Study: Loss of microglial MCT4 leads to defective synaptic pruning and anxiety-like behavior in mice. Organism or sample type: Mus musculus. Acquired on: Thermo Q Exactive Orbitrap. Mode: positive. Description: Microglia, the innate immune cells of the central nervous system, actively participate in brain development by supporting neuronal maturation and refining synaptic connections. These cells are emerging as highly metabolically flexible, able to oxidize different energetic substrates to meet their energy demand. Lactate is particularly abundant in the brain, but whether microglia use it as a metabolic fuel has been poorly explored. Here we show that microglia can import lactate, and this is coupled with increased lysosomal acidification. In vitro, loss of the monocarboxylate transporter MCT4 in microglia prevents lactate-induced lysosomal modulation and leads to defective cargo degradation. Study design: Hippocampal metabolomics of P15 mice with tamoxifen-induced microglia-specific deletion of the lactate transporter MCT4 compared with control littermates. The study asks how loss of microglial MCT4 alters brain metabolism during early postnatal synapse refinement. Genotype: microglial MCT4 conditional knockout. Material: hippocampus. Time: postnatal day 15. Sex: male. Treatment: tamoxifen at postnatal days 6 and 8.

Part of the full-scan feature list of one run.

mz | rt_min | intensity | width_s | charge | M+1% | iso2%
83.060 | 2.81 | 2.6e6 | 4 | - | - | -
282.279 | 2.82 | 3.8e6 | 2 | 1 | 19 | 2
83.060 | 2.88 | 2.6e6 | 7 | - | - | -
83.060 | 2.97 | 2.3e6 | 2 | - | - | -
101.071 | 3.11 | 8.1e5 | 6 | 1 | 0 | -
83.060 | 3.12 | 2.2e6 | 2 | - | - | -
144.982 | 3.12 | 9.3e5 | 4 | 1 | 4 | 46
83.061 | 3.16 | 1.3e6 | 2 | 1 | 0 | -
83.060 | 3.18 | 2.6e6 | 3 | 1 | 0 | -
83.060 | 3.30 | 1.6e6 | 5 | - | - | -
144.982 | 3.30 | 1.5e6 | 4 | - | - | -
105.042 | 3.32 | 9.0e5 | 2 | - | - | -
144.982 | 3.43 | 2.2e6 | 8 | - | - | -
146.981 | 3.43 | 9.9e5 | 5 | 1 | 4 | -
105.042 | 3.47 | 9.7e5 | 5 | - | - | -
144.982 | 3.50 | 1.8e6 | 7 | - | - | -
83.060 | 3.56 | 1.3e6 | 2 | - | - | -
83.060 | 3.61 | 1.1e6 | 2 | - | - | -
83.060 | 3.62 | 1.5e6 | 5 | - | - | -
83.060 | 3.67 | 1.6e6 | 8 | - | - | -
226.952 | 3.77 | 7.2e6 | 1 | - | - | -
158.964 | 3.77 | 2.7e6 | 1 | - | - | -
105.042 | 3.78 | 8.2e6 | 2 | 1 | 4 | -
69.045 | 3.78 | 3.9e6 | 1 | - | - | -
247.167 | 3.78 | 3.2e6 | 2 | - | - | -
304.894 | 3.78 | 2.7e6 | 1 | 1 | 21 | -
122.097 | 3.78 | 2.2e6 | 2 | - | - | -
124.087 | 3.78 | 2.0e6 | 2 | - | - | -
171.993 | 3.78 | 9.3e5 | 1 | - | - | -
236.907 | 3.78 | 9.0e5 | 1 | - | - | -
113.071 | 3.78 | 8.7e5 | 2 | - | - | -
68.993 | 3.78 | 8.6e5 | 1 | - | - | -
153.139 | 3.79 | 1.1e7 | 2 | 1 | 9 | -
81.520 | 3.79 | 4.3e6 | 2 | - | - | -
97.969 | 3.79 | 2.7e6 | 1 | 1 | 9 | -
74.097 | 3.79 | 1.4e6 | 2 | - | - | -
355.876 | 3.79 | 1.2e6 | 2 | - | - | -
101.071 | 3.79 | 1.0e6 | 4 | - | - | -
209.946 | 3.79 | 9.7e5 | 1 | - | - | -
204.020 | 3.79 | 9.5e5 | 2 | - | - | -
83.060 | 3.79 | 1.2e8 | 2 | - | - | -
138.996 | 3.79 | 6.0e7 | 3 | 1 | 4 | 2
205.017 | 3.79 | 6.0e7 | 2 | 1 | 6 | 9
328.915 | 3.79 | 5.2e7 | 2 | 1 | 8 | 7
144.982 | 3.79 | 4.8e7 | 1 | 1 | 4 | 43
139.988 | 3.79 | 2.9e7 | 2 | 1 | 3 | 41
109.522 | 3.79 | 1.8e7 | 2 | - | - | -
163.991 | 3.79 | 1.7e7 | 2 | 1 | 4 | 2
137.988 | 3.79 | 1.6e7 | 3 | 1 | 4 | 8
180.022 | 3.79 | 1.3e7 | 2 | 1 | 6 | 6
181.015 | 3.79 | 1.2e7 | 2 | 1 | 5 | 39
169.978 | 3.79 | 7.1e6 | 3 | - | - | -
326.920 | 3.79 | 6.3e6 | 2 | - | - | -
128.951 | 3.79 | 6.2e6 | 3 | - | - | -
153.994 | 3.79 | 4.8e6 | 1 | 1 | 13 | 86
181.989 | 3.79 | 4.2e6 | 2 | 1 | 23 | 10
327.918 | 3.79 | 3.8e6 | 1 | - | - | -
140.986 | 3.79 | 3.6e6 | 3 | - | - | -
137.000 | 3.79 | 3.6e6 | 3 | - | - | -
407.756 | 3.79 | 3.3e6 | 3 | 2 | 57 | -
203.022 | 3.79 | 3.3e6 | 2 | 1 | 8 | -
150.128 | 3.79 | 3.0e6 | 2 | - | - | -
90.507 | 3.79 | 3.0e6 | 3 | - | - | -
111.984 | 3.79 | 2.7e6 | 3 | - | - | -
179.014 | 3.79 | 2.6e6 | 2 | - | - | -
209.013 | 3.79 | 2.4e6 | 2 | - | - | -
208.016 | 3.79 | 2.0e6 | 2 | - | - | -
133.530 | 3.79 | 2.0e6 | 3 | - | - | -
458.873 | 3.79 | 1.8e6 | 2 | - | - | -
418.748 | 3.79 | 1.6e6 | 3 | 2 | 42 | -
228.008 | 3.79 | 1.6e6 | 2 | - | - | -
157.006 | 3.79 | 1.5e6 | 3 | - | - | -
96.961 | 3.79 | 1.4e6 | 1 | - | - | -
89.008 | 3.79 | 1.4e6 | 2 | - | - | -
285.893 | 3.79 | 1.4e6 | 2 | - | - | -
222.016 | 3.79 | 1.3e6 | 3 | - | - | -
143.981 | 3.79 | 1.2e6 | 3 | - | - | -
760.586 | 3.79 | 1.1e6 | 4 | 1 | 48 | -
129.959 | 3.79 | 1.1e6 | 2 | - | - | -
195.020 | 3.79 | 1.1e6 | 1 | - | - | -
433.819 | 3.79 | 1.1e6 | 2 | - | - | -
133.033 | 3.79 | 1.0e6 | 3 | - | - | -
332.910 | 3.79 | 1.0e6 | 2 | - | - | -
161.995 | 3.79 | 9.4e5 | 3 | - | - | -
98.014 | 3.79 | 8.3e5 | 2 | - | - | -
112.967 | 3.79 | 8.2e5 | 1 | - | - | -
286.892 | 3.79 | 8.1e5 | 1 | - | - | -
98.961 | 3.79 | 8.0e5 | 2 | - | - | -
110.020 | 3.80 | 9.2e8 | 3 | 1 | 0 | 3
154.990 | 3.80 | 2.2e8 | 9 | 1 | 4 | 3
182.985 | 3.80 | 2.0e8 | 3 | 1 | 4 | 5
102.034 | 3.80 | 1.7e8 | 1 | 1 | 0 | 2
122.547 | 3.80 | 8.7e7 | 3 | - | - | -
110.521 | 3.80 | 8.7e7 | 2 | 1 | 5 | 2
89.507 | 3.80 | 8.2e7 | 2 | - | - | -
111.020 | 3.80 | 6.7e7 | 3 | 1 | 0 | 4
109.023 | 3.80 | 5.5e7 | 4 | 1 | 1 | 4
196.017 | 3.80 | 4.2e7 | 5 | 1 | 5 | 3
167.013 | 3.80 | 3.8e7 | 5 | 1 | 4 | -
131.534 | 3.80 | 3.7e7 | 3 | - | - | -
130.534 | 3.80 | 3.4e7 | 3 | - | - | -
139.018 | 3.80 | 3.2e7 | 12 | - | - | -
98.512 | 3.80 | 3.0e7 | 3 | - | - | -
224.012 | 3.80 | 2.5e7 | 3 | 1 | 7 | 18
111.519 | 3.80 | 2.3e7 | 3 | 1 | 8 | 2
81.521 | 3.80 | 1.9e7 | 2 | - | - | -
132.531 | 3.80 | 1.6e7 | 3 | - | - | -
102.536 | 3.80 | 1.5e7 | 6 | - | - | -
111.039 | 3.80 | 1.4e7 | 4 | - | - | -
312.943 | 3.80 | 1.3e7 | 2 | 1 | 8 | -
141.959 | 3.80 | 1.3e7 | 3 | 1 | 2 | -
152.995 | 3.80 | 1.3e7 | 12 | 1 | 4 | 13
287.889 | 3.80 | 1.2e7 | 2 | 1 | 6 | 5
180.990 | 3.80 | 1.1e7 | 3 | 1 | 6 | 14
123.049 | 3.80 | 8.5e6 | 3 | - | - | -
208.039 | 3.80 | 8.4e6 | 3 | 1 | 7 | -
174.999 | 3.80 | 7.0e6 | 3 | - | - | -
94.045 | 3.80 | 5.9e6 | 3 | - | - | -
90.526 | 3.80 | 5.7e6 | 7 | - | - | -
185.984 | 3.80 | 4.9e6 | 1 | 1 | 5 | -
88.509 | 3.80 | 4.7e6 | 3 | - | - | -
271.916 | 3.80 | 4.7e6 | 2 | - | - | -
180.045 | 3.80 | 4.5e6 | 8 | - | - | -
186.981 | 3.80 | 4.1e6 | 3 | - | - | -
109.524 | 3.80 | 3.9e6 | 4 | - | - | -
132.035 | 3.80 | 3.7e6 | 3 | - | - | -
331.913 | 3.80 | 3.2e6 | 1 | - | - | -
131.035 | 3.80 | 2.8e6 | 3 | - | - | -
102.533 | 3.80 | 2.8e6 | 3 | - | - | -
158.986 | 3.80 | 2.5e6 | 12 | - | - | -
194.022 | 3.80 | 2.5e6 | 5 | - | - | -
129.536 | 3.80 | 2.3e6 | 3 | - | - | -
200.996 | 3.80 | 1.9e6 | 4 | - | - | -
91.006 | 3.80 | 1.8e6 | 1 | - | - | -
119.026 | 3.80 | 1.6e6 | 4 | - | - | -
124.544 | 3.80 | 1.5e6 | 3 | - | - | -
91.505 | 3.80 | 1.5e6 | 3 | - | - | -
103.955 | 3.80 | 1.4e6 | 2 | - | - | -
123.046 | 3.80 | 1.3e6 | 3 | - | - | -
246.862 | 3.80 | 1.2e6 | 2 | - | - | -
135.992 | 3.80 | 1.1e6 | 3 | - | - | -
417.847 | 3.80 | 1.1e6 | 2 | - | - | -
399.770 | 3.80 | 1.1e6 | 3 | 2 | 45 | -
400.845 | 3.80 | 1.1e6 | 2 | - | - | -
103.032 | 3.80 | 1.0e6 | 6 | - | - | -
100.011 | 3.80 | 8.5e5 | 3 | - | - | -
77.999 | 3.80 | 8.1e5 | 2 | - | - | -
95.044 | 3.80 | 8.1e5 | 1 | - | - | -
96.961 | 3.81 | 8.1e5 | 2 | - | - | -
154.486 | 3.81 | 1.4e6 | 3 | - | - | -
155.987 | 3.81 | 1.1e6 | 12 | - | - | -
108.023 | 3.81 | 7.9e5 | 7 | - | - | -
89.507 | 3.82 | 6.0e7 | 1 | - | - | -
68.993 | 3.82 | 4.1e6 | 5 | - | - | -
90.007 | 3.82 | 1.1e6 | 4 | - | - | -
113.964 | 3.82 | 2.1e7 | 9 | - | - | -
130.522 | 3.82 | 2.0e6 | 9 | - | - | -
97.515 | 3.82 | 1.5e6 | 31 | - | - | -
195.994 | 3.82 | 1.4e6 | 12 | - | - | -
91.006 | 3.82 | 1.1e6 | 2 | - | - | -
183.986 | 3.82 | 1.1e6 | 2 | - | - | -
149.988 | 3.82 | 1.0e6 | 6 | - | - | -
82.022 | 3.82 | 1.0e6 | 2 | - | - | -
318.887 | 3.83 | 1.7e6 | 5 | - | - | -
178.991 | 3.83 | 9.0e5 | 11 | - | - | -
81.521 | 3.84 | 1.1e7 | 4 | - | - | -
116.524 | 3.84 | 8.1e5 | 6 | - | - | -
83.060 | 3.85 | 1.2e8 | 4 | 1 | 5 | -
88.509 | 3.85 | 2.3e6 | 3 | - | - | -
154.984 | 3.85 | 1.3e6 | 8 | - | - | -
154.985 | 3.85 | 1.2e6 | 9 | - | - | -
213.983 | 3.85 | 8.1e6 | 5 | 1 | 5 | 28
172.957 | 3.85 | 8.0e6 | 5 | 1 | 4 | 30
97.991 | 3.85 | 7.7e6 | 22 | - | - | -
167.999 | 3.85 | 2.6e6 | 10 | - | - | -
223.988 | 3.85 | 2.5e6 | 12 | - | - | -
157.989 | 3.85 | 1.6e6 | 12 | - | - | -
140.021 | 3.85 | 1.4e6 | 12 | - | - | -
199.015 | 3.85 | 1.3e6 | 9 | - | - | -
84.058 | 3.86 | 8.5e5 | 5 | - | - | -
102.034 | 3.87 | 8.2e7 | 3 | - | - | -
199.030 | 3.87 | 2.2e6 | 16 | - | - | -
68.993 | 3.91 | 1.7e6 | 7 | - | - | -
110.017 | 3.91 | 1.6e6 | 6 | - | - | -
83.060 | 3.91 | 1.1e8 | 4 | - | - | -
84.057 | 3.91 | 8.0e5 | 3 | - | - | -
88.509 | 3.92 | 1.4e6 | 2 | - | - | -
102.034 | 3.93 | 7.1e7 | 5 | - | - | -
89.507 | 3.93 | 2.7e7 | 3 | - | - | -
110.521 | 3.93 | 2.2e7 | 4 | - | - | -
90.526 | 3.94 | 4.1e6 | 4 | - | - | -
90.507 | 3.94 | 9.3e5 | 4 | - | - | -
83.060 | 3.95 | 1.0e8 | 3 | - | - | -
143.040 | 3.96 | 4.3e6 | 8 | - | - | -
81.521 | 3.97 | 7.9e6 | 4 | - | - | -
90.507 | 3.97 | 8.0e5 | 2 | - | - | -
90.526 | 3.97 | 3.9e6 | 1 | - | - | -
83.060 | 4.00 | 8.4e7 | 2 | 1 | 0 | -
102.034 | 4.00 | 5.5e7 | 4 | - | - | -
113.964 | 4.00 | 1.4e7 | 4 | - | - | -
76.039 | 4.00 | 2.5e6 | 10 | - | - | -
171.035 | 4.00 | 1.6e6 | 18 | - | - | -
88.509 | 4.00 | 1.0e6 | 2 | - | - | -
185.115 | 4.00 | 9.5e5 | 23 | - | - | -
123.055 | 4.01 | 1.5e6 | 28 | - | - | -
109.023 | 4.03 | 1.0e7 | 6 | - | - | -
68.993 | 4.03 | 1.2e6 | 2 | - | - | -
90.526 | 4.04 | 5.2e6 | 4 | - | - | -
90.008 | 4.04 | 1.0e6 | 8 | - | - | -
83.060 | 4.04 | 8.1e7 | 4 | 1 | 0 | -
89.507 | 4.04 | 1.9e7 | 2 | - | - | -
98.512 | 4.04 | 1.6e7 | 5 | - | - | -
81.521 | 4.04 | 7.7e6 | 2 | - | - | -
76.039 | 4.04 | 2.6e6 | 2 | - | - | -
110.017 | 4.04 | 1.3e6 | 4 | - | - | -
110.016 | 4.04 | 1.0e6 | 8 | - | - | -
98.512 | 4.07 | 1.5e7 | 2 | - | - | -
81.521 | 4.07 | 7.0e6 | 2 | - | - | -
143.040 | 4.07 | 4.3e6 | 4 | - | - | -
102.034 | 4.08 | 5.6e7 | 1 | - | - | -
89.507 | 4.08 | 1.4e7 | 3 | - | - | -
113.964 | 4.10 | 1.4e7 | 6 | - | - | -
110.522 | 4.10 | 9.3e6 | 5 | - | - | -
143.040 | 4.10 | 4.0e6 | 11 | - | - | -
227.983 | 4.10 | 1.1e6 | 13 | 1 | 7 | -
102.034 | 4.11 | 5.1e7 | 4 | - | - | -
83.060 | 4.11 | 6.3e7 | 4 | - | - | -
89.507 | 4.13 | 1.2e7 | 2 | - | - | -
109.023 | 4.13 | 6.4e6 | 7 | - | - | -
137.988 | 4.14 | 4.7e6 | 2 | - | - | -
83.060 | 4.17 | 4.5e7 | 3 | - | - | -
89.507 | 4.17 | 1.0e7 | 6 | - | - | -
122.547 | 4.17 | 7.9e6 | 6 | - | - | -
81.521 | 4.17 | 6.1e6 | 7 | - | - | -
199.988 | 4.17 | 5.8e6 | 12 | 1 | 4 | -
158.962 | 4.17 | 4.3e6 | 23 | - | - | -
171.993 | 4.17 | 3.0e6 | 14 | - | - | -
128.951 | 4.17 | 3.0e6 | 15 | - | - | -
234.957 | 4.17 | 1.5e6 | 21 | - | - | -
111.984 | 4.17 | 1.2e6 | 16 | - | - | -
218.984 | 4.17 | 8.2e5 | 19 | - | - | -
186.956 | 4.19 | 1.7e6 | 19 | - | - | -
110.522 | 4.19 | 5.9e6 | 7 | - | - | -
98.512 | 4.21 | 1.5e7 | 2 | - | - | -
90.526 | 4.22 | 9.5e6 | 7 | - | - | -
98.512 | 4.23 | 1.7e7 | 2 | - | - | -
83.060 | 4.24 | 3.0e7 | 4 | - | - | -
113.964 | 4.24 | 1.6e7 | 6 | - | - | -
102.034 | 4.26 | 3.0e7 | 8 | - | - | -
90.526 | 4.26 | 1.1e7 | 2 | - | - | -
113.964 | 4.28 | 1.6e7 | 2 | - | - | -
83.060 | 4.28 | 2.5e7 | 4 | - | - | -
81.521 | 4.28 | 5.1e6 | 2 | - | - | -
70.013 | 4.28 | 9.2e5 | 4 | - | - | -
98.512 | 4.29 | 1.9e7 | 5 | - | - | -
125.986 | 4.29 | 4.3e6 | 27 | - | - | -
143.040 | 4.29 | 2.4e6 | 1 | - | - | -
79.018 | 4.30 | 1.0e6 | 4 | - | - | -
109.023 | 4.30 | 2.4e6 | 9 | 1 | 2 | -
90.526 | 4.32 | 1.1e7 | 1 | - | - | -
113.964 | 4.32 | 1.8e7 | 3 | - | - | -
111.020 | 4.32 | 2.9e6 | 6 | - | - | -
143.040 | 4.32 | 2.4e6 | 9 | - | - | -
81.521 | 4.35 | 4.5e6 | 3 | - | - | -
98.512 | 4.36 | 1.9e7 | 4 | 1 | 0 | -
83.060 | 4.36 | 1.4e7 | 3 | - | - | -
89.507 | 4.38 | 5.1e6 | 2 | - | - | -
70.013 | 4.38 | 1.2e6 | 6 | - | - | -
113.964 | 4.39 | 1.6e7 | 2 | - | - | -
98.512 | 4.40 | 1.7e7 | 1 | - | - | -
83.061 | 4.40 | 7.8e6 | 1 | - | - | -
83.060 | 4.41 | 1.1e7 | 4 | - | - | -
89.507 | 4.41 | 4.6e6 | 2 | - | - | -
102.034 | 4.42 | 1.6e7 | 1 | - | - | -
70.013 | 4.42 | 1.2e6 | 2 | - | - | -
113.964 | 4.44 | 1.7e7 | 4 | - | - | -
159.969 | 4.44 | 3.2e6 | 5 | - | - | -
143.997 | 4.44 | 1.9e6 | 7 | - | - | -
102.034 | 4.44 | 1.7e7 | 3 | - | - | -
91.028 | 4.44 | 9.3e5 | 33 | - | - | -
70.013 | 4.47 | 1.4e6 | 2 | - | - | -
83.060 | 4.47 | 8.9e6 | 2 | - | - | -
89.507 | 4.47 | 4.0e6 | 3 | - | - | -
98.512 | 4.48 | 1.8e7 | 5 | - | - | -
90.526 | 4.48 | 1.4e7 | 9 | - | - | -
70.013 | 4.48 | 1.5e6 | 4 | - | - | -
113.964 | 4.51 | 1.7e7 | 3 | - | - | -
131.974 | 4.52 | 6.2e6 | 21 | - | - | -
79.018 | 4.53 | 3.4e6 | 11 | - | - | -
81.521 | 4.55 | 2.4e6 | 2 | - | - | -
83.060 | 4.55 | 7.0e6 | 8 | - | - | -
110.522 | 4.55 | 1.1e6 | 4 | - | - | -
159.969 | 4.56 | 4.2e6 | 8 | - | - | -
102.034 | 4.57 | 1.1e7 | 4 | - | - | -
113.964 | 4.59 | 1.6e7 | 7 | - | - | -
79.018 | 4.59 | 3.8e6 | 2 | - | - | -
70.013 | 4.59 | 1.6e6 | 4 | - | - | -
79.018 | 4.60 | 3.8e6 | 3 | - | - | -
89.507 | 4.60 | 2.8e6 | 2 | - | - | -
98.512 | 4.62 | 1.6e7 | 3 | - | - | -
88.023 | 4.62 | 1.4e6 | 34 | - | - | -
110.522 | 4.62 | 1.0e6 | 2 | - | - | -
159.969 | 4.63 | 4.5e6 | 4 | - | - | -
89.507 | 4.63 | 2.7e6 | 2 | - | - | -
79.018 | 4.69 | 3.6e6 | 2 | - | - | -
83.060 | 4.69 | 6.8e6 | 3 | - | - | -
89.507 | 4.69 | 2.8e6 | 5 | - | - | -
110.522 | 4.69 | 1.0e6 | 8 | - | - | -
102.034 | 4.70 | 1.0e7 | 5 | - | - | -
81.521 | 4.70 | 3.0e6 | 4 | - | - | -
113.964 | 4.72 | 1.7e7 | 6 | - | - | -
159.969 | 4.73 | 4.6e6 | 6 | - | - | -
83.060 | 4.74 | 7.5e6 | 5 | - | - | -
79.018 | 4.76 | 3.6e6 | 3 | - | - | -
70.013 | 4.76 | 1.7e6 | 3 | - | - | -
113.964 | 4.78 | 1.7e7 | 4 | - | - | -
102.034 | 4.78 | 1.1e7 | 4 | - | - | -
89.507 | 4.78 | 3.1e6 | 5 | - | - | -
81.521 | 4.78 | 3.1e6 | 5 | - | - | -
70.013 | 4.78 | 1.9e6 | 4 | - | - | -
79.018 | 4.80 | 3.6e6 | 1 | - | - | -
79.018 | 4.82 | 3.6e6 | 2 | - | - | -
83.060 | 4.82 | 6.9e6 | 2 | - | - | -
81.521 | 4.82 | 2.9e6 | 2 | - | - | -
89.507 | 4.83 | 3.0e6 | 2 | - | - | -
83.061 | 4.87 | 7.2e6 | 2 | - | - | -
91.028 | 4.87 | 8.8e5 | 9 | - | - | -
159.969 | 4.87 | 4.7e6 | 8 | - | - | -
113.964 | 4.88 | 1.8e7 | 7 | - | - | -
81.521 | 4.88 | 3.3e6 | 4 | - | - | -
98.512 | 4.91 | 1.7e7 | 11 | - | - | -
70.013 | 4.93 | 1.6e6 | 8 | - | - | -
81.521 | 4.95 | 3.0e6 | 3 | - | - | -
89.507 | 4.96 | 3.3e6 | 8 | - | - | -
81.521 | 4.99 | 3.4e6 | 2 | - | - | -
